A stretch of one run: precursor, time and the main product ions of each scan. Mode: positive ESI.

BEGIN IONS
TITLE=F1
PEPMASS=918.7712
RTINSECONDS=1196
227.2352 100
256.2746 82
255.2756 70
228.2424 57
311.3424 53
915.9024 18
914.8409 16
229.2447 14
END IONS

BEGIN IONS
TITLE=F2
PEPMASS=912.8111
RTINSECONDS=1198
227.2368 100
255.2728 99
228.2402 16
256.2769 16
END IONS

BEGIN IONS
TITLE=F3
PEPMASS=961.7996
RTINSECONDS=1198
227.2362 100
255.2728 84
957.8828 70
958.8768 68
228.2401 60
256.2753 51
959.8877 31
199.2016 11
200.2072 7
229.2413 6
311.3400 5
284.3166 4
958.7772 4
257.2768 4
300.3146 4
183.1917 4
271.2671 4
283.3026 4
97.0819 3
960.2891 3
359.3435 3
475.3770 3
END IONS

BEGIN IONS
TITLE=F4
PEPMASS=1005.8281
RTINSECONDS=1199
1001.9130 100
1003.9092 78
1002.9108 61
200.2044 54
283.3108 42
284.3208 36
255.2704 20
199.2015 19
227.2337 19
415.4070 13
309.3300 13
469.2769 11
912.8696 11
216.9585 10
540.3926 10
850.6629 9
519.4086 9
234.2705 9
256.2780 8
285.3097 8
475.3710 8
417.4301 8
499.3241 8
109.1180 8
370.9309 8
461.1018 7
493.2476 7
579.4393 7
163.0568 7
199.1611 7
242.1807 7
702.5115 7
685.1407 7
812.5811 7
937.2971 7
515.3858 7
END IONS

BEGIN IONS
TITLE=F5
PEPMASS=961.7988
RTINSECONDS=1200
958.8772 100
255.2713 79
957.8748 78
227.2366 59
256.2769 45
228.2405 34
959.8770 31
283.3066 28
199.2004 21
200.2035 15
284.3130 12
257.2782 8
229.2421 6
958.7444 5
958.0696 5
475.3781 4
577.3372 4
495.0546 4
176.9859 4
228.1987 4
448.1307 4
388.3713 3
254.8623 3
791.9233 3
505.2827 3
161.0515 3
959.1060 3
195.1256 3
311.3450 3
956.8871 3
422.2599 3
587.6351 3
233.0558 3
359.3346 3
682.3630 3
959.1530 3
END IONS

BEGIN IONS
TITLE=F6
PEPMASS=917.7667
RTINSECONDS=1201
255.2715 100
227.2356 78
256.2746 48
228.2405 36
257.2773 11
913.8479 11
914.8577 10
229.2442 6
END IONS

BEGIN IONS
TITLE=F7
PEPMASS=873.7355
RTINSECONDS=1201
255.2707 100
227.2355 95
228.2399 73
256.2761 63
869.8134 18
229.2395 17
257.2776 8
871.8184 8
END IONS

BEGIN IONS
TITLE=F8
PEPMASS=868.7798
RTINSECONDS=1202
255.2718 100
227.2363 99
256.2753 16
228.2406 16
END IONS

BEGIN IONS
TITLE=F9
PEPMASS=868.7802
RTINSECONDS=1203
227.2340 100
255.2702 94
256.2735 18
228.2380 14
271.2665 3
END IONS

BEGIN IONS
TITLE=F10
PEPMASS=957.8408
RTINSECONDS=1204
283.3068 100
199.1990 62
227.2352 47
255.2689 42
284.3091 26
200.2035 13
228.2386 10
431.3417 8
285.3143 7
256.2691 5
953.9126 5
312.3455 4
954.9214 3
955.9283 3
955.7573 3
216.9613 3
177.1424 3
117.1092 2
327.3369 2
126.1649 2
END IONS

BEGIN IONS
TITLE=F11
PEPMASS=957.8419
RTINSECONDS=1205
283.3029 100
227.2314 28
284.3087 27
199.1985 25
255.2622 23
431.3347 19
256.2680 11
312.3374 9
285.3112 6
311.3295 6
200.2049 5
954.9045 4
216.9504 4
953.9033 4
228.2451 4
131.0440 4
433.3175 3
327.3465 3
177.1370 3
191.2203 3
663.1075 3
878.1965 3
569.3134 3
955.6308 3
243.2197 2
359.3021 2
329.2740 2
664.4192 2
117.1097 2
215.0153 2
336.9765 2
478.9043 2
889.1924 2
147.0093 2
303.3181 2
228.2115 2
END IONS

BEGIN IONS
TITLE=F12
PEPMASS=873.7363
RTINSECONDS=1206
873.7387 100
255.2631 6
227.2289 6
256.2667 4
228.2324 3
257.2703 1
869.7861 1
431.3224 1
870.7821 1
229.2342 1
END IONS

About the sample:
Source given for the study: Colostethus panamansis
Mass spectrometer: maXis
Medium: R2A broth
Extract: ethyl acetate
Setting: ventral skin
Project: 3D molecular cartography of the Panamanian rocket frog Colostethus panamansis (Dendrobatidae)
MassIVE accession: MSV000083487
